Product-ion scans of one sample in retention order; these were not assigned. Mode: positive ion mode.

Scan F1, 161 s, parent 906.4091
[185.092,11] [227.121,9] [279.161,10] [283.098,10] [375.170,49] [376.179,15] [435.223,9] [439.209,9] [470.221,9] [532.241,8] [689.500,12] [702.935,9] [738.912,10] [760.981,11] [770.788,10] [800.845,9] [834.426,11] [844.785,10] [892.300,13] [904.472,26] [904.582,16] [906.399,100]

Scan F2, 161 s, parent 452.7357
[104.054,8] [145.065,7] [187.110,8] [195.111,6] [214.116,7] [219.113,6] [229.065,6] [257.081,6] [263.138,100] [264.139,7] [312.661,7] [321.666,16] [328.237,8] [329.201,8] [335.020,7] [361.699,10] [396.132,7] [408.231,20] [408.915,11] [435.346,8] [438.990,7] [443.720,9]

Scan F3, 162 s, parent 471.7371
[86.096,100] [132.101,37] [133.101,12] [137.082,5] [159.087,9] [173.128,6] [174.131,5] [195.087,8] [288.123,4] [296.147,7] [306.122,6] [316.130,5] [324.140,15] [374.993,4] [383.695,5] [397.179,19] [453.337,10] [454.191,5]

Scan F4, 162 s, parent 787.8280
[158.095,8] [175.118,17] [260.958,9] [316.123,9] [324.146,12] [354.164,7] [447.192,9] [475.219,7] [480.919,8] [482.234,8] [483.158,7] [521.943,8] [540.925,9] [569.248,10] [657.212,8] [680.263,8] [686.964,8] [689.246,8] [696.998,9] [776.822,10] [783.865,9] [787.826,100]

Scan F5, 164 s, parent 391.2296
[107.075,10] [129.098,8] [166.030,18] [184.039,6] [185.045,5] [186.052,5] [230.918,7] [246.988,7] [261.046,6] [313.985,7] [329.182,8] [347.059,5] [376.192,7] [391.230,100]

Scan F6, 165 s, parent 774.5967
[83.023,12] [132.987,18] [160.094,16] [195.098,12] [216.095,24] [240.134,13] [285.116,13] [296.161,11] [301.980,14] [306.142,15] [413.181,9] [458.248,10] [511.242,9] [530.923,9] [597.008,10] [644.004,22] [675.854,9] [685.350,14] [685.439,10] [769.321,15] [772.875,12] [774.597,100]

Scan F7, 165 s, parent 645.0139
[86.098,71] [105.066,59] [131.118,56] [136.074,39] [199.065,43] [208.106,38] [216.097,68] [240.130,45] [305.091,50] [319.182,53] [330.176,41] [343.208,55] [410.249,51] [504.498,47] [504.750,72] [634.975,40] [636.342,48] [637.512,52] [637.709,84] [637.913,100] [640.286,41] [642.995,38]

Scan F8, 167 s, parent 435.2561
[181.065,6] [230.888,9] [272.000,9] [314.864,8] [314.930,7] [320.908,7] [344.000,11] [350.883,8] [370.941,5] [375.155,8] [375.225,12] [375.993,6] [382.020,8] [388.974,5] [393.006,6] [435.256,100]

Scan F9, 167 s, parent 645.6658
[181.062,17] [216.098,30] [222.081,10] [229.094,11] [299.122,12] [328.680,18] [333.149,11] [353.154,8] [354.220,10] [382.709,11] [383.198,9] [387.733,9] [452.420,6] [496.167,6] [512.937,7] [546.882,10] [571.741,7] [586.347,6] [642.279,8] [642.900,8] [643.107,8] [644.014,100]

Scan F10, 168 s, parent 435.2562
[130.061,11] [168.942,6] [197.162,7] [248.125,5] [283.142,6] [301.154,10] [314.146,5] [316.872,7] [326.945,5] [331.906,12] [338.958,8] [344.852,8] [374.975,9] [376.011,9] [385.178,15] [390.819,5] [394.985,9] [395.024,7] [398.038,6] [418.187,8] [433.232,6] [435.256,100]

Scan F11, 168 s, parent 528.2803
[83.047,14] [86.097,100] [132.101,96] [167.061,14] [201.122,17] [234.119,23] [235.126,12] [245.186,21] [251.153,19] [316.135,15] [397.188,23] [406.185,21] [406.685,19] [437.233,29] [439.725,14] [448.735,20] [450.743,17] [455.735,12] [483.182,12] [514.184,12] [519.774,13] [526.326,13]

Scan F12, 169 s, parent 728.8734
[201.123,23] [217.081,29] [240.131,31] [279.151,27] [439.255,30] [442.168,30] [514.774,27] [524.797,25] [546.310,30] [569.770,29] [611.015,28] [616.211,40] [632.848,23] [640.923,31] [644.013,29] [654.734,23] [686.088,41] [709.572,26] [720.108,30] [724.060,40] [724.882,32] [728.875,100]

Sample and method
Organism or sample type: Homo sapiens
Mass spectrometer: maXis
Data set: DrugMetabolism
MassIVE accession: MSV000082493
